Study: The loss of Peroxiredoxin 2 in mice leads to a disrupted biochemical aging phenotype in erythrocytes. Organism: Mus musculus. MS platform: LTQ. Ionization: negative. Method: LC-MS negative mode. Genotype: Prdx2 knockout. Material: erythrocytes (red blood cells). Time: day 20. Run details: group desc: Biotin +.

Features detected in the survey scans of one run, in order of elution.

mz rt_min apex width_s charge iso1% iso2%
492.6 4.42 1.6e3 7 - - -
478.1 4.42 1.6e3 3 - - -
606.3 4.42 1.6e3 15 - - -
347.0 4.42 1.6e3 2 - - -
463.6 4.42 1.6e3 13 - - -
352.8 4.42 1.5e3 5 - - -
584.8 4.42 1.5e3 7 - - -
433.5 4.42 1.5e3 4 - - -
671.4 4.42 1.4e3 8 - - -
718.6 4.42 1.4e3 4 - - -
366.8 4.42 1.4e3 8 - - -
312.2 4.42 4.3e3 4 - - -
313.1 4.42 3.7e3 7 - - -
578.4 4.42 1.8e3 2 - - -
405.9 4.42 1.7e3 5 - - -
400.3 4.42 1.6e3 9 - - -
416.2 4.42 1.4e3 2 - - -
273.5 4.42 1.4e3 5 - - -
304.4 4.42 1.4e3 2 - - -
561.5 4.42 1.4e3 3 - - -
206.2 4.43 6.6e3 2 - - -
437.1 4.43 1.7e3 12 - - -
359.1 4.43 1.4e3 7 - - -
678.4 4.43 1.4e3 5 - - -
414.3 4.43 1.3e3 5 - - -
477.3 4.44 1.9e3 2 - - -
586.4 4.44 1.9e3 4 1 46 -
394.6 4.44 1.7e3 6 - - -
458.7 4.44 1.6e3 3 - - -
246.0 4.45 2.3e3 7 - - -
454.6 4.45 2.3e3 6 - - -
252.1 4.45 2.1e3 5 - - -
560.4 4.45 2.0e3 3 - - -
436.4 4.45 1.9e3 3 - - -
321.5 4.45 1.9e3 7 - - -
473.5 4.45 1.8e3 1 - - -
430.0 4.45 1.7e3 6 - - -
306.1 4.45 1.7e3 2 - - -
628.7 4.45 1.7e3 9 - - -
395.8 4.45 1.6e3 3 - - -
492.2 4.45 1.4e3 6 - - -
432.7 4.45 1.4e3 2 - - -
618.5 4.45 1.3e3 4 - - -
257.2 4.45 7.7e3 2 - - -
333.9 4.45 3.3e3 4 - - -
250.2 4.45 2.6e3 2 - - -
524.2 4.45 2.2e3 2 - - -
500.6 4.45 1.9e3 3 - - -
343.4 4.45 1.9e3 6 - - -
469.4 4.45 1.9e3 4 - - -
412.9 4.45 1.6e3 5 - - -
479.6 4.45 1.5e3 12 - - -
703.2 4.45 1.3e3 4 - - -
144.3 4.46 6.1e3 10 - - -
262.2 4.46 5.7e3 2 - - -
347.8 4.46 3.8e3 3 - - -
413.7 4.46 2.0e3 1 - - -
472.3 4.46 2.0e3 1 - - -
525.1 4.46 1.8e3 3 - - -
642.4 4.46 1.5e3 3 - - -
405.5 4.46 1.5e3 7 - - -
750.7 4.46 1.4e3 3 - - -
355.3 4.46 1.4e3 3 - - -
239.1 4.47 1.4e4 2 1 16 -
328.7 4.47 3.7e3 14 - - -
528.1 4.47 2.6e3 3 - - -
327.3 4.47 2.6e3 2 - - -
501.8 4.47 2.2e3 2 - - -
482.6 4.47 2.2e3 5 - - -
518.7 4.47 2.0e3 3 - - -
398.8 4.47 1.9e3 5 - - -
386.7 4.47 1.8e3 4 - - -
461.2 4.47 1.6e3 3 - - -
559.2 4.47 1.5e3 4 - - -
464.6 4.47 1.5e3 5 - - -
526.0 4.47 1.5e3 5 - - -
286.9 4.48 3.3e3 7 - - -
396.6 4.48 3.2e3 3 - - -
142.2 4.48 2.4e3 18 - - -
593.5 4.48 2.0e3 3 - - -
337.1 4.48 1.8e3 3 - - -
409.5 4.48 1.8e3 7 - - -
332.5 4.48 1.6e3 8 - - -
568.3 4.48 1.5e3 4 - - -
491.7 4.48 1.5e3 4 - - -
441.8 4.48 1.4e3 3 - - -
427.8 4.48 1.4e3 8 - - -
348.8 4.48 2.9e3 7 - - -
540.2 4.48 2.6e3 4 - - -
288.1 4.48 2.4e3 3 - - -
344.7 4.48 2.2e3 5 - - -
258.3 4.48 2.0e3 5 - - -
362.6 4.48 1.8e3 7 - - -
646.8 4.48 1.6e3 4 1 57 -
435.4 4.48 1.5e3 11 - - -
471.2 4.48 1.4e3 5 - - -
625.9 4.48 1.4e3 4 - - -
515.7 4.48 1.4e3 3 - - -
679.7 4.48 1.4e3 6 - - -
573.1 4.48 1.3e3 5 - - -
331.7 4.48 1.3e3 4 - - -
249.2 4.49 2.9e3 3 - - -
461.6 4.49 1.8e3 4 - - -
607.7 4.49 1.8e3 2 - - -
555.8 4.49 1.6e3 10 - - -
357.9 4.49 1.6e3 14 - - -
784.0 4.49 1.5e3 5 1 59 -
387.0 4.49 1.4e3 4 - - -
330.4 4.50 3.5e3 13 - - -
345.0 4.50 3.0e3 4 - - -
434.4 4.50 1.9e3 11 - - -
445.2 4.50 1.6e3 2 - - -
431.5 4.50 1.5e3 7 - - -
529.5 4.50 1.4e3 5 - - -
448.5 4.50 1.4e3 4 - - -
673.5 4.50 1.4e3 5 - - -
502.4 4.51 2.3e3 3 - - -
356.1 4.51 1.9e3 4 - - -
478.4 4.51 1.7e3 3 - - -
533.9 4.51 1.6e3 2 - - -
488.4 4.51 1.6e3 10 - - -
413.4 4.51 1.6e3 2 - - -
354.5 4.51 1.6e3 3 - - -
531.2 4.51 1.5e3 3 - - -
314.3 4.51 1.5e3 7 - - -
434.9 4.51 1.5e3 3 - - -
503.5 4.51 1.4e3 7 - - -
600.6 4.51 1.3e3 4 - - -
333.5 4.51 3.9e3 2 - - -
252.4 4.51 3.5e3 4 - - -
329.5 4.51 3.0e3 3 - - -
432.9 4.51 2.5e3 5 - - -
407.6 4.51 1.9e3 4 - - -
625.0 4.51 1.7e3 5 - - -
385.4 4.51 1.6e3 4 - - -
350.4 4.51 1.6e3 10 - - -
322.7 4.51 1.5e3 8 - - -
345.4 4.52 3.2e3 5 - - -
374.5 4.52 2.1e3 10 - - -
545.4 4.52 2.0e3 6 - - -
471.6 4.52 2.0e3 4 - - -
476.0 4.52 1.8e3 4 - - -
442.5 4.52 1.8e3 7 - - -
420.6 4.52 1.6e3 6 - - -
501.4 4.52 1.5e3 3 - - -
414.6 4.52 1.5e3 8 - - -
438.7 4.52 1.4e3 6 - - -
517.6 4.52 1.3e3 5 - - -
667.6 4.52 1.3e3 4 - - -
293.2 4.53 6.4e3 2 1 24 -
392.7 4.53 2.7e3 9 - - -
659.9 4.53 1.9e3 4 - - -
338.2 4.53 1.8e3 2 - - -
619.4 4.53 1.7e3 7 - - -
719.8 4.53 1.6e3 4 - - -
495.9 4.53 1.6e3 6 - - -
670.6 4.53 1.6e3 2 - - -
371.7 4.53 1.5e3 4 - - -
457.1 4.54 1.4e4 3 1 27 -
242.3 4.54 5.0e3 10 - - -
180.1 4.54 4.6e3 31 - - -
243.3 4.54 4.1e3 5 - - -
604.9 4.54 1.9e3 3 - - -
369.1 4.54 1.8e3 2 - - -
499.6 4.54 1.6e3 3 - - -
435.9 4.54 1.6e3 8 - - -
538.7 4.54 1.6e3 5 - - -
381.4 4.54 1.6e3 3 - - -
433.6 4.54 1.5e3 5 - - -
453.0 4.54 1.4e3 8 - - -
351.4 4.54 1.4e3 5 - - -
602.3 4.54 1.3e3 4 - - -
302.2 4.54 2.0e3 3 - - -
649.0 4.54 1.8e3 5 - - -
776.6 4.54 1.6e3 3 - - -
483.0 4.54 1.4e3 3 - - -
405.0 4.54 1.4e3 5 - - -
455.6 4.54 1.3e3 3 - - -
492.9 4.54 1.3e3 3 - - -
440.0 4.55 2.7e3 6 - - -
268.2 4.55 2.1e3 7 - - -
374.2 4.55 1.9e3 6 - - -
498.6 4.55 1.9e3 18 - - -
668.9 4.55 1.8e3 3 - - -
504.9 4.55 1.4e3 7 - - -
311.2 4.56 1.0e4 2 - - -
312.5 4.56 7.0e3 25 - - -
140.2 4.56 3.1e3 15 - - -
417.8 4.56 3.1e3 7 - - -
344.0 4.56 2.9e3 4 - - -
524.0 4.56 2.1e3 4 - - -
399.1 4.56 2.0e3 6 - - -
525.0 4.56 1.8e3 5 - - -
300.2 4.56 1.5e3 3 - - -
174.3 4.57 9.1e3 3 - - -
353.2 4.57 2.3e3 6 - - -
272.2 4.57 2.3e3 4 - - -
522.7 4.57 1.8e3 5 - - -
362.2 4.57 1.6e3 9 - - -
378.9 4.57 1.6e3 9 - - -
521.7 4.57 1.5e3 6 - - -
383.8 4.57 1.5e3 6 - - -
610.5 4.57 1.5e3 3 - - -
690.4 4.57 1.4e3 4 - - -
662.3 4.57 1.4e3 8 - - -
578.1 4.57 4.0e3 6 1 42 -
316.8 4.57 3.7e3 8 - - -
265.1 4.57 2.6e3 2 - - -
502.4 4.57 2.2e3 3 - - -
493.2 4.57 2.1e3 5 - - -
688.3 4.57 1.6e3 7 - - -
646.1 4.57 1.4e3 4 - - -
533.0 4.57 1.3e3 5 - - -
310.8 4.58 3.5e3 1 - - -
670.3 4.58 1.9e3 3 - - -
411.8 4.58 1.8e3 9 - - -
671.3 4.58 1.7e3 2 - - -
678.3 4.58 1.6e3 3 - - -
520.9 4.58 1.6e3 2 - - -
308.4 4.58 1.6e3 14 - - -
720.3 4.58 1.5e3 4 - - -
606.9 4.58 1.4e3 5 - - -
445.7 4.58 1.4e3 6 - - -
440.5 4.59 6.3e3 24 - - -
363.1 4.59 3.4e3 4 - - -
535.1 4.59 2.7e3 2 - - -
656.1 4.59 2.0e3 3 - - -
346.0 4.59 1.8e3 14 - - -
466.8 4.59 1.6e3 5 - - -
446.5 4.59 1.6e3 4 - - -
352.6 4.59 1.6e3 6 - - -
540.6 4.59 1.5e3 6 - - -
276.0 4.59 1.4e3 3 - - -
612.7 4.60 2.1e3 7 - - -
496.6 4.60 2.1e3 5 - - -
586.5 4.60 2.0e3 2 - - -
476.4 4.60 1.9e3 6 - - -
357.6 4.60 1.7e3 6 - - -
425.6 4.60 1.6e3 5 - - -
555.2 4.60 1.6e3 5 - - -
502.7 4.60 1.6e3 5 - - -
350.3 4.60 1.6e3 5 - - -
623.6 4.60 3.0e3 2 - - -
486.1 4.60 2.5e3 4 - - -
341.0 4.60 1.9e3 5 - - -
519.4 4.60 1.8e3 4 - - -
424.8 4.60 1.8e3 12 - - -
480.5 4.60 1.7e3 9 - - -
483.7 4.60 1.6e3 5 - - -
587.8 4.60 1.5e3 4 - - -
430.6 4.60 1.5e3 10 - - -
580.4 4.60 1.5e3 9 - - -
394.8 4.60 1.5e3 8 - - -
822.2 4.60 1.4e3 4 - - -
590.8 4.60 1.4e3 4 - - -
250.3 4.61 4.6e3 3 - - -
673.4 4.61 2.9e3 3 1 48 -
454.0 4.61 2.4e3 3 - - -
615.6 4.61 2.2e3 3 1 58 -
567.9 4.61 1.9e3 5 - - -
444.5 4.61 1.9e3 3 - - -
324.2 4.61 1.8e3 7 - - -
590.4 4.61 1.7e3 9 - - -
401.8 4.61 1.6e3 3 - - -
263.1 4.61 1.6e3 6 - - -
605.3 4.61 1.4e3 7 - - -
572.4 4.61 1.4e3 5 - - -
262.1 4.62 3.7e3 2 - - -
370.6 4.62 2.7e3 14 - - -
460.7 4.62 2.2e3 15 - - -
343.3 4.62 1.9e3 4 - - -
459.1 4.62 1.6e3 5 - - -
632.2 4.62 1.5e3 5 - - -
636.4 4.62 1.5e3 5 - - -
595.2 4.62 1.4e3 4 - - -
617.8 4.62 1.4e3 2 - - -
346.8 4.62 1.3e3 6 - - -
300.7 4.63 3.3e3 8 - - -
328.1 4.63 2.8e3 10 - - -
272.7 4.63 2.4e3 4 - - -
433.8 4.63 2.2e3 3 - - -
412.5 4.63 2.1e3 4 - - -
523.4 4.63 1.7e3 4 - - -
413.7 4.63 1.6e3 9 - - -
287.3 4.63 1.6e3 11 - - -
469.7 4.63 1.5e3 11 - - -
414.9 4.63 1.3e3 3 - - -
329.0 4.64 5.2e3 21 - - -
492.7 4.64 2.7e3 3 - - -
406.6 4.64 2.4e3 7 - - -
489.8 4.64 2.3e3 2 - - -
436.5 4.64 2.1e3 6 - - -
565.2 4.64 1.8e3 3 - - -
452.2 4.64 1.5e3 4 - - -
427.1 4.64 1.5e3 2 - - -
251.1 4.64 5.8e3 3 - - -
326.6 4.64 4.0e3 3 - - -
398.7 4.64 3.0e3 5 - - -
372.3 4.64 2.7e3 3 - - -
495.4 4.64 1.6e3 6 - - -
405.4 4.64 1.4e3 4 - - -
695.6 4.64 1.4e3 7 - - -
354.8 4.65 2.4e3 2 - - -
585.8 4.65 2.3e3 5 - - -
419.3 4.65 2.2e3 6 - - -
538.3 4.65 2.2e3 3 - - -
566.5 4.65 2.1e3 5 - - -
615.3 4.65 2.0e3 6 - - -
494.0 4.65 2.0e3 4 - - -
353.5 4.65 1.8e3 15 - - -
562.5 4.65 1.4e3 9 - - -
699.0 4.65 1.4e3 5 - - -
510.3 4.65 1.4e3 3 - - -
376.9 4.66 5.8e3 3 - - -
324.9 4.66 4.0e3 4 - - -
280.4 4.66 3.6e3 19 - - -
378.0 4.66 2.5e3 4 - - -
588.7 4.66 2.0e3 4 - - -
482.6 4.66 2.0e3 8 - - -
340.6 4.66 1.9e3 6 - - -
332.2 4.66 1.9e3 3 - - -
591.4 4.66 1.9e3 3 - - -
608.0 4.66 1.8e3 4 - - -
458.5 4.66 1.7e3 6 - - -
672.3 4.66 1.7e3 4 - - -
517.5 4.66 1.7e3 5 - - -
422.2 4.66 1.7e3 4 - - -
566.2 4.66 1.7e3 5 - - -
702.5 4.66 1.6e3 5 - - -
476.7 4.66 1.6e3 11 - - -
732.7 4.66 1.6e3 4 - - -
639.5 4.66 1.6e3 3 - - -
553.5 4.66 1.6e3 4 - - -
833.3 4.66 1.5e3 2 - - -
609.0 4.66 1.5e3 2 - - -
477.8 4.66 1.4e3 7 - - -
266.4 4.66 6.2e3 6 - - -
670.9 4.66 2.8e3 3 - - -
386.8 4.66 2.5e3 4 - - -
415.2 4.66 1.8e3 2 - - -
683.4 4.66 1.7e3 5 - - -
693.3 4.66 1.6e3 5 - - -
260.4 4.66 1.5e3 8 - - -
748.5 4.66 1.5e3 4 - - -
567.2 4.66 1.5e3 6 - - -
481.6 4.66 1.4e3 3 - - -
542.3 4.66 1.4e3 3 - - -
620.5 4.66 1.4e3 4 - - -
265.3 4.67 4.9e3 5 - - -
207.1 4.67 3.9e3 10 - - -
459.5 4.67 3.0e3 2 - - -
490.7 4.67 2.2e3 4 - - -
583.6 4.67 1.8e3 4 - - -
486.7 4.67 1.6e3 4 - - -
359.5 4.67 1.5e3 5 - - -
616.3 4.67 1.4e3 12 - - -
635.9 4.67 1.3e3 7 - - -
400.1 4.68 2.4e3 3 - - -
545.5 4.68 2.4e3 4 - - -
471.4 4.68 2.0e3 3 - - -
518.4 4.68 1.4e3 4 - - -
701.0 4.68 1.4e3 3 - - -
558.4 4.69 3.2e3 2 - - -
309.1 4.69 3.0e3 14 - - -
388.5 4.69 2.3e3 2 - - -
582.7 4.69 2.1e3 7 - - -
707.1 4.69 1.9e3 3 - - -
738.2 4.69 1.4e3 4 - - -
488.9 4.69 1.4e3 2 - - -
569.0 4.69 1.4e3 3 - - -
433.2 4.69 2.5e3 7 - - -
503.3 4.69 2.3e3 6 - - -
505.5 4.69 1.8e3 4 - - -
529.0 4.69 1.7e3 6 - - -
315.2 4.70 3.0e3 3 - - -
331.6 4.70 2.6e3 5 - - -
412.9 4.70 2.3e3 6 - - -
419.6 4.70 1.8e3 3 - - -
594.6 4.70 1.6e3 4 - - -
704.6 4.70 1.5e3 4 - - -
598.5 4.70 1.4e3 4 - - -
464.0 4.70 1.4e3 9 - - -
498.9 4.70 1.4e3 2 - - -
645.1 4.70 1.4e3 11 - - -
742.9 4.70 1.3e3 2 - - -
524.1 4.71 6.1e3 3 1 45 -
330.7 4.71 5.4e3 4 - - -
268.5 4.71 3.6e3 4 - - -
327.5 4.71 3.0e3 3 - - -
414.7 4.71 2.0e3 3 - - -
680.3 4.71 1.9e3 6 - - -
386.3 4.71 1.8e3 3 - - -
380.9 4.71 1.7e3 4 - - -
594.2 4.71 1.7e3 4 - - -
523.0 4.71 1.5e3 5 - - -
258.2 4.71 1.5e3 5 - - -
709.0 4.71 1.4e3 5 - - -
796.4 4.71 1.4e3 4 - - -
646.9 4.71 1.3e3 4 - - -
504.3 4.72 2.6e3 4 - - -
